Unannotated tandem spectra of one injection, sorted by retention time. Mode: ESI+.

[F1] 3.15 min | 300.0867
{270.0394, 100}
{271.0426, 11}
{285.0629, 79}
{286.0676, 9}
{300.0864, 60}

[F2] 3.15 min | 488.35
{81.0704, 25}
{95.0858, 46}
{107.0858, 49}
{109.1017, 39}
{114.0918, 25}
{119.0857, 89}
{121.1013, 49}
{133.1012, 62}
{145.1012, 53}
{147.1167, 38}
{157.1013, 29}
{159.1166, 64}
{161.1326, 25}
{171.1170, 28}
{173.1327, 54}
{175.1484, 31}
{187.1481, 100}
{189.1633, 41}
{199.1482, 41}
{201.1635, 54}
{215.1784, 28}
{217.1591, 33}

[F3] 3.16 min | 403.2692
{57.0342, 21}
{67.0548, 73}
{69.0705, 34}
{79.0547, 31}
{81.0704, 100}
{83.0860, 27}
{91.0547, 25}
{93.0703, 47}
{95.0859, 91}
{97.1015, 22}
{107.0858, 41}
{109.1014, 92}
{119.0857, 29}
{121.1014, 69}
{123.1169, 24}
{133.1011, 41}
{135.1168, 33}
{145.1011, 23}
{147.1166, 33}
{159.1166, 21}
{275.2006, 24}
{293.2107, 44}

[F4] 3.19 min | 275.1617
{67.0548, 5}
{69.0705, 3}
{79.0547, 3}
{81.0703, 7}
{91.0545, 7}
{93.0700, 4}
{95.0859, 4}
{105.0700, 9}
{107.0857, 5}
{109.0649, 3}
{109.1013, 3}
{119.0857, 8}
{121.1013, 3}
{131.0856, 4}
{133.1012, 12}
{135.0804, 4}
{135.1169, 2}
{145.1012, 4}
{147.1167, 9}
{149.0963, 2}
{159.1167, 3}
{275.1617, 100}

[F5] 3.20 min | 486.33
{93.0704, 31}
{95.0860, 57}
{107.0859, 53}
{119.0858, 64}
{121.1016, 52}
{133.1013, 53}
{135.0806, 34}
{135.1171, 30}
{145.1014, 58}
{147.1170, 40}
{159.1169, 54}
{161.0962, 30}
{161.1327, 55}
{173.1328, 48}
{175.1482, 54}
{185.1329, 43}
{187.1483, 100}
{189.1275, 53}
{189.1641, 54}
{199.1484, 40}
{201.1640, 82}
{203.1434, 55}

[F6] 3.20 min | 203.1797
{55.0550, 5}
{67.0549, 5}
{69.0705, 7}
{81.0705, 18}
{83.0861, 7}
{84.9603, 11}
{93.0705, 14}
{95.0860, 53}
{105.0702, 22}
{107.0859, 22}
{109.1015, 45}
{119.0858, 57}
{121.1014, 20}
{123.1170, 5}
{133.1014, 60}
{145.1013, 6}
{147.1169, 59}
{148.1202, 5}
{161.1325, 33}
{175.1484, 16}
{180.9839, 4}
{203.1796, 100}

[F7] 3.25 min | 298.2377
{69.0704, 44}
{81.0704, 100}
{95.0861, 61}
{105.0703, 32}
{109.1014, 42}
{121.1011, 31}
{133.1010, 43}
{149.8856, 24}
{151.0749, 25}
{179.0731, 28}

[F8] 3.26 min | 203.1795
{69.0705, 8}
{81.0704, 25}
{84.9603, 14}
{91.0547, 5}
{93.0702, 10}
{95.0859, 48}
{105.0702, 32}
{107.0859, 28}
{109.1015, 37}
{119.0857, 36}
{121.1013, 22}
{123.1169, 9}
{133.1013, 45}
{145.1011, 6}
{147.1168, 64}
{148.1201, 7}
{157.1011, 5}
{161.0960, 7}
{161.1326, 25}
{175.1479, 21}
{185.1326, 5}
{203.1795, 100}

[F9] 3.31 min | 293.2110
{67.0548, 66}
{69.0704, 42}
{79.0546, 38}
{81.0703, 100}
{83.0860, 38}
{91.0545, 35}
{93.0703, 61}
{95.0858, 71}
{97.0652, 36}
{97.1013, 46}
{105.0701, 58}
{107.0857, 98}
{109.0650, 37}
{109.1017, 39}
{119.0858, 50}
{121.1012, 48}
{125.0960, 38}
{133.1011, 68}
{147.1170, 39}
{149.0959, 51}
{159.1170, 35}
{275.2003, 72}

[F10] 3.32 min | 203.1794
{55.0549, 5}
{57.0706, 6}
{67.0549, 7}
{69.0704, 15}
{81.0703, 23}
{83.0861, 7}
{91.0547, 8}
{93.0702, 7}
{95.0859, 48}
{105.0701, 60}
{107.0858, 21}
{109.1013, 40}
{119.0856, 49}
{121.1012, 21}
{123.1170, 12}
{133.1011, 51}
{135.1167, 6}
{147.1167, 88}
{148.1200, 7}
{161.1324, 35}
{175.1483, 12}
{203.1793, 100}

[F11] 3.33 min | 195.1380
{57.0341, 16}
{64.0086, 19}
{67.0548, 55}
{69.0704, 23}
{79.0547, 31}
{81.0339, 18}
{81.0703, 100}
{83.0860, 17}
{90.9480, 25}
{91.0546, 29}
{93.0702, 68}
{95.0858, 47}
{107.0857, 35}
{118.9249, 21}
{121.1013, 16}
{131.0854, 16}
{133.1011, 45}
{135.1167, 56}
{149.1323, 23}
{159.1165, 23}
{177.1272, 24}
{195.1379, 24}

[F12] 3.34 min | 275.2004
{55.0549, 23}
{67.0548, 31}
{69.0704, 22}
{79.0547, 29}
{81.0703, 46}
{91.0546, 46}
{93.0702, 41}
{95.0858, 33}
{105.0701, 69}
{107.0857, 42}
{109.1014, 19}
{119.0856, 72}
{121.1012, 26}
{131.0854, 25}
{133.1011, 100}
{134.1043, 17}
{145.1010, 27}
{147.1167, 53}
{159.1166, 19}
{161.1323, 18}
{163.1116, 18}
{275.2001, 65}

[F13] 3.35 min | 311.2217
{67.0548, 59}
{69.0704, 33}
{79.0547, 29}
{81.0703, 100}
{83.0859, 27}
{91.0545, 24}
{93.0702, 49}
{95.0859, 90}
{97.1014, 25}
{98.0967, 26}
{107.0857, 43}
{109.1013, 66}
{119.0856, 32}
{121.1012, 65}
{131.0853, 24}
{133.1011, 41}
{135.1167, 25}
{145.1011, 21}
{147.1166, 33}
{153.0909, 22}
{275.1998, 26}
{293.2107, 36}

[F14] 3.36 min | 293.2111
{55.0549, 27}
{67.0548, 73}
{69.0705, 41}
{79.0547, 45}
{81.0704, 100}
{83.0860, 27}
{91.0546, 25}
{93.0702, 59}
{95.0859, 79}
{97.1015, 24}
{105.0701, 25}
{107.0858, 51}
{109.1014, 52}
{119.0855, 32}
{121.1013, 61}
{131.0856, 25}
{133.1012, 33}
{135.1167, 24}
{147.1167, 26}
{149.0960, 23}
{153.0909, 33}
{167.1067, 28}

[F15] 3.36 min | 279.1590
{81.0703, 18}
{95.0860, 17}
{119.0858, 20}
{121.0649, 20}
{135.0805, 19}
{137.0592, 17}
{147.0802, 18}
{149.0233, 68}
{151.0754, 39}
{159.0802, 19}
{159.1166, 17}
{161.0959, 31}
{173.0965, 30}
{173.1323, 49}
{183.1170, 29}
{197.1324, 28}
{199.1116, 17}
{201.1271, 68}
{215.1429, 100}
{225.1273, 20}
{233.1533, 28}
{243.1380, 28}

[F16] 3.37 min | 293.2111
{55.0550, 28}
{67.0548, 74}
{69.0704, 42}
{79.0547, 48}
{81.0704, 100}
{83.0860, 25}
{91.0546, 26}
{93.0703, 61}
{95.0859, 80}
{97.1015, 28}
{105.0701, 25}
{107.0858, 41}
{109.1014, 53}
{119.0857, 27}
{121.1013, 62}
{133.1012, 37}
{135.1168, 25}
{145.1010, 22}
{147.1167, 25}
{153.0909, 31}
{167.1065, 27}
{275.2003, 26}

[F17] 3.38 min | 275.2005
{55.0549, 21}
{67.0548, 33}
{69.0704, 22}
{79.0547, 28}
{81.0703, 47}
{91.0546, 49}
{93.0702, 38}
{95.0858, 31}
{105.0701, 53}
{107.0857, 31}
{119.0856, 68}
{121.1013, 28}
{131.0855, 29}
{133.1011, 100}
{135.0802, 21}
{145.1011, 36}
{147.1167, 61}
{149.0957, 21}
{159.1166, 24}
{161.1324, 19}
{163.1115, 18}
{275.2002, 90}

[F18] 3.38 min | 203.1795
{55.0548, 5}
{67.0547, 6}
{69.0703, 13}
{81.0703, 27}
{84.9602, 15}
{91.0543, 6}
{93.0702, 12}
{95.0858, 49}
{105.0701, 38}
{107.0856, 29}
{109.1014, 34}
{119.0856, 28}
{121.1013, 25}
{123.1165, 9}
{133.1010, 45}
{135.1167, 5}
{145.1011, 6}
{147.1167, 95}
{148.1200, 8}
{161.1324, 27}
{175.1479, 13}
{203.1794, 100}

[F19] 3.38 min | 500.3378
{95.0859, 5}
{107.0859, 5}
{119.0856, 7}
{121.1015, 4}
{133.1013, 6}
{145.1011, 5}
{147.1163, 5}
{159.1170, 5}
{161.0963, 4}
{171.1169, 4}
{173.1322, 8}
{175.1116, 5}
{175.1482, 4}
{185.1323, 4}
{187.1479, 7}
{199.1475, 4}
{201.1644, 6}
{434.3051, 12}
{435.3022, 3}
{452.3155, 12}
{482.3250, 5}
{500.3365, 100}

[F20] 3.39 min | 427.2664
{52.9318, 1}
{69.0705, 2}
{96.0811, 3}
{107.0861, 2}
{109.1012, 2}
{114.0915, 54}
{115.0947, 3}
{119.0856, 2}
{121.0287, 2}
{133.1014, 2}
{147.1164, 1}
{151.0748, 1}
{159.1172, 2}
{161.0961, 2}
{175.1488, 2}
{181.0748, 1}
{209.1630, 2}
{227.1754, 2}
{228.1596, 7}
{273.1863, 2}
{340.2591, 2}
{427.2664, 100}

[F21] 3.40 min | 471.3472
{95.0859, 25}
{107.0858, 21}
{109.1015, 29}
{119.0855, 23}
{121.1014, 62}
{123.1170, 35}
{133.1011, 20}
{159.1168, 31}
{161.1324, 33}
{171.1170, 35}
{173.1324, 44}
{175.1481, 38}
{185.1324, 67}
{187.1481, 76}
{195.0630, 22}
{199.1482, 26}
{203.1430, 21}
{205.1588, 20}
{281.0993, 30}
{295.2418, 100}
{313.2523, 33}
{453.3369, 40}

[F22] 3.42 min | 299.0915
{64.9613, 5}
{107.0494, 100}
{108.0526, 5}
{193.0496, 62}
{194.0531, 2}
{195.0289, 2}
{299.0910, 33}

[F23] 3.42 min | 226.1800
{55.0549, 23}
{57.0705, 24}
{67.0549, 20}
{69.0705, 34}
{81.0704, 66}
{83.0860, 83}
{93.0702, 24}
{95.0859, 57}
{97.0650, 18}
{97.1015, 54}
{100.0760, 15}
{107.0858, 48}
{111.0807, 17}
{114.0915, 13}
{121.1014, 46}
{124.1121, 21}
{163.1480, 55}
{173.1322, 13}
{180.1745, 100}
{181.1602, 15}
{181.1754, 13}
{226.1806, 32}

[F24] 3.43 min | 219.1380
{69.0705, 74}
{79.0547, 15}
{81.0704, 22}
{91.0546, 37}
{93.0702, 29}
{95.0859, 50}
{103.0545, 30}
{105.0702, 32}
{107.0857, 17}
{117.0700, 93}
{119.0857, 23}
{131.0855, 69}
{133.1012, 19}
{139.0752, 20}
{145.1010, 30}
{147.1167, 15}
{149.0597, 19}
{159.1167, 17}
{163.0753, 44}
{173.1324, 100}
{201.1273, 23}
{219.1378, 57}

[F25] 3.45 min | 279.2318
{55.0549, 14}
{67.0548, 69}
{69.0705, 31}
{79.0547, 16}
{81.0704, 100}
{83.0860, 17}
{93.0703, 28}
{95.0859, 95}
{97.1015, 10}
{105.0702, 10}
{107.0858, 27}
{109.1014, 57}
{119.0856, 10}
{121.1013, 30}
{123.1169, 24}
{133.1012, 13}
{135.1168, 26}
{147.1167, 12}
{149.1324, 12}
{161.1325, 11}
{261.2211, 13}
{279.2312, 13}

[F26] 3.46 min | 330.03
{269.0080, 17}
{270.0117, 5}
{270.0521, 3}
{271.0239, 3}
{273.0392, 6}
{281.0443, 12}
{286.0109, 5}
{297.0031, 100}
{297.0374, 7}
{298.0068, 36}
{298.0469, 28}
{299.0176, 11}
{300.0218, 3}
{301.0342, 11}
{314.0053, 14}
{315.0096, 5}
{315.0491, 27}
{316.0577, 31}
{330.0323, 29}

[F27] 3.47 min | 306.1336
{84.0448, 12}
{91.0547, 3}
{135.0804, 14}
{158.0963, 7}
{186.0913, 76}
{187.0949, 6}
{218.1175, 48}
{219.1208, 4}
{246.1124, 100}
{247.1153, 11}

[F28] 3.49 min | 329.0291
{269.0075, 13}
{271.0230, 3}
{286.0103, 5}
{297.0027, 100}
{298.0069, 11}
{299.0181, 10}
{312.9978, 4}
{314.0051, 12}
{329.0289, 82}

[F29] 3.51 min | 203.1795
{67.0548, 5}
{69.0705, 6}
{81.0703, 29}
{84.9602, 5}
{91.0545, 4}
{93.0702, 12}
{95.0859, 51}
{96.0891, 4}
{105.0701, 26}
{107.0858, 34}
{109.1014, 36}
{119.0856, 25}
{121.1013, 15}
{123.1169, 9}
{133.1012, 25}
{135.1169, 4}
{147.1167, 64}
{148.1197, 6}
{161.1325, 22}
{175.0749, 4}
{175.1480, 11}
{203.1794, 100}

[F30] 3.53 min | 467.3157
{95.0859, 61}
{107.0857, 81}
{109.1016, 44}
{119.0858, 80}
{121.1014, 54}
{133.1013, 48}
{135.0804, 46}
{145.1012, 67}
{147.1169, 51}
{157.1012, 39}
{159.1167, 65}
{161.1321, 53}
{173.1330, 52}
{175.1479, 47}
{185.1324, 59}
{187.1480, 100}
{199.1480, 61}
{201.1638, 56}
{203.1430, 47}
{213.1635, 40}
{239.1795, 37}
{421.3123, 58}

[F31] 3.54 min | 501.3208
{95.0860, 39}
{107.0858, 40}
{109.1015, 25}
{119.0857, 52}
{121.1013, 31}
{133.1012, 45}
{135.0806, 23}
{135.1169, 21}
{145.1011, 36}
{147.1167, 25}
{159.1167, 36}
{161.1325, 32}
{171.1164, 23}
{173.1324, 48}
{175.1480, 24}
{185.1322, 28}
{187.1480, 72}
{201.1636, 100}
{203.1795, 25}
{213.1272, 24}
{231.1376, 49}
{437.3051, 24}

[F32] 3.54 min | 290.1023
{63.8867, 7}
{227.0577, 6}
{229.0724, 5}
{231.0635, 3}
{242.0448, 3}
{244.0611, 4}
{246.0760, 4}
{257.0681, 100}
{258.0715, 13}
{260.0551, 7}
{275.0786, 15}
{276.0820, 2}
{290.1021, 83}

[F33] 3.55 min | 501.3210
{81.0705, 33}
{95.0859, 60}
{107.0858, 52}
{109.1013, 38}
{119.0857, 81}
{121.1013, 54}
{133.1014, 59}
{145.1011, 68}
{147.1171, 43}
{159.1169, 51}
{161.1323, 49}
{165.1273, 42}
{173.1322, 57}
{175.1482, 53}
{185.1330, 43}
{187.1481, 95}
{193.1223, 76}
{201.1637, 100}
{215.1430, 33}
{231.1380, 48}
{439.2809, 37}
{467.2763, 33}

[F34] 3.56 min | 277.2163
{55.0550, 26}
{67.0548, 50}
{69.0704, 30}
{71.0861, 30}
{79.0547, 46}
{81.0704, 60}
{83.0860, 20}
{91.0546, 19}
{93.0703, 100}
{95.0859, 50}
{105.0701, 23}
{107.0858, 63}
{109.1014, 29}
{111.0807, 25}
{119.0856, 27}
{121.1014, 44}
{133.1012, 25}
{135.1169, 48}
{147.1169, 24}
{149.1324, 28}
{161.1323, 20}
{277.2165, 50}

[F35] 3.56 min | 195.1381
{67.0549, 47}
{69.0705, 19}
{79.0547, 27}
{81.0340, 16}
{81.0704, 100}
{83.0496, 14}
{83.0860, 14}
{91.0546, 30}
{93.0703, 67}
{95.0859, 40}
{97.0651, 12}
{107.0858, 32}
{117.0700, 15}
{118.9252, 12}
{121.1014, 11}
{131.0857, 16}
{133.1013, 42}
{135.1168, 63}
{149.1324, 24}
{159.1167, 23}
{177.1271, 18}
{195.1374, 21}

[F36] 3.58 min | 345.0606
{285.0392, 12}
{286.0447, 3}
{301.0342, 2}
{312.0266, 3}
{313.0341, 100}
{314.0387, 18}
{315.0134, 12}
{329.0292, 5}
{330.0368, 91}
{331.0403, 12}
{345.0603, 73}

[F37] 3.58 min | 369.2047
{55.0549, 5}
{83.0860, 5}
{114.0913, 13}
{147.1171, 4}
{159.1167, 4}
{197.9464, 4}
{211.0630, 6}
{213.0796, 4}
{229.0753, 36}
{230.0785, 6}
{241.1109, 20}
{247.0862, 24}
{251.0962, 31}
{259.1216, 6}
{269.1055, 95}
{270.1099, 8}
{287.1165, 21}
{315.1604, 4}
{333.1736, 67}
{334.1757, 8}
{351.1847, 100}
{352.1881, 16}

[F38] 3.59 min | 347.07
{285.0379, 3}
{286.0426, 13}
{287.0464, 4}
{313.0329, 12}
{314.0375, 100}
{315.0405, 34}
{316.0152, 13}
{316.0464, 3}
{317.0192, 4}
{330.0349, 10}
{331.0401, 95}
{332.0421, 29}
{333.0450, 2}
{347.0657, 26}

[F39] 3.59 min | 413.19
{114.0915, 2}
{301.0335, 2}
{313.0338, 2}
{329.0289, 6}
{330.0368, 12}
{331.0432, 4}
{344.0527, 18}
{345.0601, 23}
{346.0654, 4}
{349.9862, 13}
{350.9788, 3}
{356.9969, 17}
{357.9960, 3}
{358.9910, 6}
{366.0021, 15}
{401.9250, 2}
{401.9688, 2}
{402.9783, 3}
{404.9571, 3}
{405.9618, 8}
{406.9646, 2}
{413.1934, 100}

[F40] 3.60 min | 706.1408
{205.0464, 3}
{313.0333, 10}
{314.0392, 4}
{330.0365, 10}
{331.0399, 2}
{344.0518, 19}
{345.0596, 100}
{346.0631, 26}
{347.0653, 3}
{358.0154, 3}
{367.0206, 4}
{382.0434, 3}
{404.0053, 4}
{405.0107, 5}
{422.0139, 4}
{423.0226, 12}

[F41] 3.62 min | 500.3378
{63.8894, 57}
{95.0859, 38}
{107.0859, 25}
{119.0858, 32}
{133.1013, 29}
{145.1009, 29}
{147.1173, 28}
{149.0960, 22}
{159.1176, 24}
{161.0960, 41}
{161.1327, 23}
{173.0961, 100}
{173.1323, 26}
{175.1120, 34}
{177.1273, 22}
{187.1483, 30}
{201.1638, 41}
{203.1435, 25}
{203.1798, 77}
{470.3271, 66}
{471.3297, 34}
{500.3382, 43}

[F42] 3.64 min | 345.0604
{285.0392, 11}
{286.0443, 3}
{301.0345, 3}
{312.0264, 5}
{313.0341, 100}
{314.0385, 19}
{315.0130, 11}
{329.0292, 6}
{330.0368, 94}
{331.0403, 15}
{345.0604, 76}

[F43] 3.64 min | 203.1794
{55.0548, 6}
{67.0549, 6}
{69.0705, 11}
{81.0704, 23}
{84.9601, 9}
{91.0546, 7}
{93.0701, 9}
{95.0859, 43}
{105.0702, 40}
{107.0857, 21}
{109.1014, 38}
{119.0857, 46}
{121.1013, 18}
{123.1169, 10}
{133.1012, 42}
{135.1167, 7}
{145.1007, 7}
{147.1167, 97}
{148.1198, 8}
{161.1323, 35}
{175.1481, 11}
{203.1794, 100}

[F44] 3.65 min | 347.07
{114.0914, 2}
{285.0380, 3}
{286.0422, 13}
{287.0453, 3}
{313.0326, 12}
{314.0374, 100}
{315.0405, 31}
{316.0152, 13}
{316.0461, 2}
{317.0198, 4}
{330.0347, 11}
{331.0400, 95}
{332.0419, 27}
{347.0656, 23}

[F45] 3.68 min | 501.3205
{95.0858, 100}
{107.0860, 63}
{109.1014, 56}
{114.0918, 58}
{119.0854, 91}
{121.1009, 76}
{133.1011, 88}
{135.0803, 55}
{145.1008, 75}
{147.1165, 61}
{159.1165, 94}
{161.0964, 59}
{161.1327, 77}
{171.1167, 70}
{173.1325, 97}
{175.1479, 69}
{185.1320, 65}
{187.1477, 98}
{201.1280, 61}
{201.1636, 59}
{203.1425, 57}
{437.3124, 74}

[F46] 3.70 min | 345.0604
{285.0389, 12}
{286.0445, 2}
{301.0339, 3}
{312.0267, 3}
{313.0340, 100}
{314.0386, 19}
{315.0129, 11}
{329.0290, 6}
{330.0367, 91}
{331.0396, 12}
{345.0602, 73}

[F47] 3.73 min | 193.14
{72.0449, 4}
{100.0760, 8}
{119.0492, 100}
{120.0525, 17}
{193.1415, 12}

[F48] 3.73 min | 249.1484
{93.0702, 13}
{95.0859, 13}
{97.0651, 16}
{105.0701, 12}
{111.0806, 100}
{119.0859, 13}
{123.0805, 18}
{131.0855, 21}
{145.1010, 12}
{147.0802, 16}
{157.1008, 14}
{159.1168, 13}
{161.1325, 12}
{177.0909, 18}
{177.1271, 40}
{185.1325, 49}
{189.1270, 14}
{203.1428, 35}
{213.1275, 23}
{231.0648, 43}
{231.1377, 52}
{249.1480, 61}

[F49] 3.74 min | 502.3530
{95.0859, 6}
{107.0857, 5}
{119.0856, 8}
{121.1013, 5}
{133.1013, 7}
{145.1013, 5}
{159.1166, 6}
{161.1326, 4}
{173.1322, 7}
{175.1119, 5}
{175.1479, 6}
{187.1480, 9}
{189.1637, 6}
{201.1636, 7}
{203.1431, 6}
{203.1792, 4}
{215.1431, 4}
{436.3212, 11}
{454.3318, 15}
{455.3344, 5}
{484.3430, 6}
{502.3528, 100}

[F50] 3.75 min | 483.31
{95.0858, 17}
{105.0701, 19}
{107.0858, 18}
{109.1014, 12}
{119.0856, 25}
{121.1012, 17}
{131.0492, 100}
{133.1010, 21}
{145.1013, 22}
{147.1168, 13}
{159.1169, 15}
{161.0596, 20}
{161.1322, 15}
{163.0751, 15}
{171.1166, 16}
{173.1322, 25}
{175.1481, 25}
{185.1323, 12}
{187.1484, 18}
{201.1642, 16}
{231.1385, 12}
{437.3081, 14}

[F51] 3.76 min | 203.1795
{55.0185, 10}
{69.0704, 15}
{81.0703, 31}
{84.9600, 10}
{91.0545, 10}
{93.0701, 11}
{95.0859, 58}
{105.0701, 70}
{107.0858, 24}
{109.1013, 44}
{119.0856, 49}
{121.1012, 24}
{123.1169, 13}
{133.1012, 56}
{147.0801, 9}
{147.1167, 92}
{148.1199, 7}
{161.1324, 38}
{175.0750, 11}
{175.1481, 16}
{185.0596, 11}
{203.1793, 100}

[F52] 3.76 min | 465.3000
{95.0860, 83}
{105.0702, 47}
{107.0858, 99}
{119.0856, 100}
{121.1013, 63}
{131.0857, 51}
{133.1012, 62}
{145.1011, 82}
{153.0183, 66}
{157.1009, 60}
{159.1165, 86}
{161.1323, 62}
{169.1015, 46}
{171.1165, 60}
{173.1325, 86}
{175.1478, 57}
{183.1166, 53}
{185.1323, 53}
{187.1480, 68}
{197.1324, 49}
{199.1483, 61}
{201.1635, 61}

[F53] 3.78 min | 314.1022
{284.0551, 100}
{285.0584, 11}
{299.0785, 47}
{300.0818, 6}
{314.1020, 47}

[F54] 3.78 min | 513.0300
{107.0859, 3}
{114.0915, 6}
{115.0369, 14}
{119.0855, 3}
{145.1010, 2}
{159.1163, 3}
{185.1324, 9}
{187.1484, 5}
{335.0322, 22}
{357.0133, 7}
{361.9713, 10}
{385.0084, 22}
{386.0129, 2}
{392.9902, 100}
{393.9930, 12}
{513.0319, 3}

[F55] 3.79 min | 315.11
{284.0551, 100}
{285.0583, 36}
{286.0609, 4}
{299.0785, 42}
{300.0818, 19}
{315.1053, 18}

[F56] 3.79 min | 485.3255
{95.0859, 93}
{105.0702, 46}
{107.0858, 66}
{109.1015, 46}
{119.0858, 73}
{121.1015, 72}
{133.1012, 67}
{145.1012, 57}
{147.1166, 49}
{159.1169, 66}
{161.1327, 53}
{173.1325, 82}
{175.1482, 83}
{185.1324, 47}
{187.1482, 93}
{189.1637, 64}
{201.1638, 58}
{203.1433, 53}
{231.1381, 43}
{421.3112, 62}
{439.3222, 73}
{485.3291, 100}

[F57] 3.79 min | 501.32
{95.0860, 42}
{107.0860, 47}
{119.0858, 81}
{121.1013, 40}
{133.1013, 42}
{145.1011, 44}
{159.1170, 43}
{173.1324, 69}
{175.1482, 48}
{185.1326, 44}
{187.1482, 100}
{189.1639, 39}
{201.1640, 46}
{203.1430, 49}
{215.1430, 55}
{419.2955, 52}
{436.3218, 50}
{437.3070, 83}
{454.3336, 65}
{455.3171, 45}
{465.3022, 36}
{483.3123, 46}

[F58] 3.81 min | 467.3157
{63.8905, 54}
{93.0704, 33}
{95.0860, 59}
{105.0704, 41}
{107.0860, 54}
{109.1015, 50}
{119.0858, 100}
{121.1015, 70}
{133.1014, 60}
{145.1014, 65}
{147.1170, 42}
{159.1173, 56}
{161.1324, 45}
{171.1169, 36}
{173.1328, 76}
{175.1483, 61}
{185.1326, 63}
{187.1483, 93}
{199.1485, 34}
{201.1642, 60}
{231.1384, 45}
{421.3109, 47}

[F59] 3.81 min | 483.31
{95.0860, 34}
{105.0703, 30}
{107.0858, 35}
{109.1014, 26}
{119.0858, 63}
{121.1014, 38}
{133.1013, 33}
{145.1011, 33}
{147.1166, 28}
{157.1014, 24}
{159.1171, 34}
{161.1324, 26}
{165.0548, 100}
{171.1172, 25}
{173.1327, 40}
{175.1486, 50}
{185.1326, 27}
{187.1481, 35}
{189.1275, 25}
{199.1486, 25}
{203.1431, 28}
{465.3055, 25}

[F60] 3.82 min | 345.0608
{74.0607, 4}
{114.0915, 3}
{285.0396, 11}
{286.0461, 3}
{301.0350, 3}
{313.0345, 100}
{314.0388, 18}
{315.0139, 11}
{329.0294, 6}
{330.0372, 93}
{331.0410, 12}
{345.0610, 71}

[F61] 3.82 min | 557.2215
{195.0630, 66}
{196.0662, 4}
{213.0735, 26}
{281.0997, 100}
{282.1041, 7}
{299.1103, 35}
{367.1366, 39}
{368.1391, 3}
{385.1465, 15}
{453.1747, 8}
{471.1822, 6}
{557.2191, 5}

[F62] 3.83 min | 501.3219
{95.0860, 71}
{105.0703, 44}
{107.0859, 60}
{119.0859, 96}
{121.1016, 60}
{133.1015, 62}
{145.1014, 56}
{147.1169, 46}
{159.1169, 60}
{161.1328, 56}
{173.1327, 82}
{175.1484, 89}
{185.1327, 52}
{187.1484, 100}
{189.1641, 78}
{199.1483, 41}
{203.1434, 54}
{215.1433, 52}
{231.1386, 41}
{249.1482, 54}
{437.3061, 74}
{438.3089, 48}

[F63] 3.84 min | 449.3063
{81.0705, 69}
{93.0704, 48}
{95.0861, 73}
{105.0703, 54}
{107.0860, 90}
{109.1017, 49}
{119.0859, 100}
{121.1016, 71}
{133.1015, 69}
{145.1014, 84}
{147.1172, 57}
{157.1015, 47}
{159.1171, 75}
{161.1328, 58}
{171.1171, 51}
{173.1327, 82}
{175.1485, 53}
{185.1328, 77}
{187.1483, 77}
{199.1485, 68}
{201.1641, 47}
{403.3010, 54}

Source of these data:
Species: Euphorbiaceae
Instrument: Q-Exactive Plus
Preparation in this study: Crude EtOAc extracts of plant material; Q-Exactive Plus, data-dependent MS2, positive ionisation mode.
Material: plant crude extract
Method: Q-Exactive Plus, ddMS2, positive mode
Extract: ethyl acetate
Setting: New Caledonia
Project: New Caledonian Euphorbiaceae part1
MassIVE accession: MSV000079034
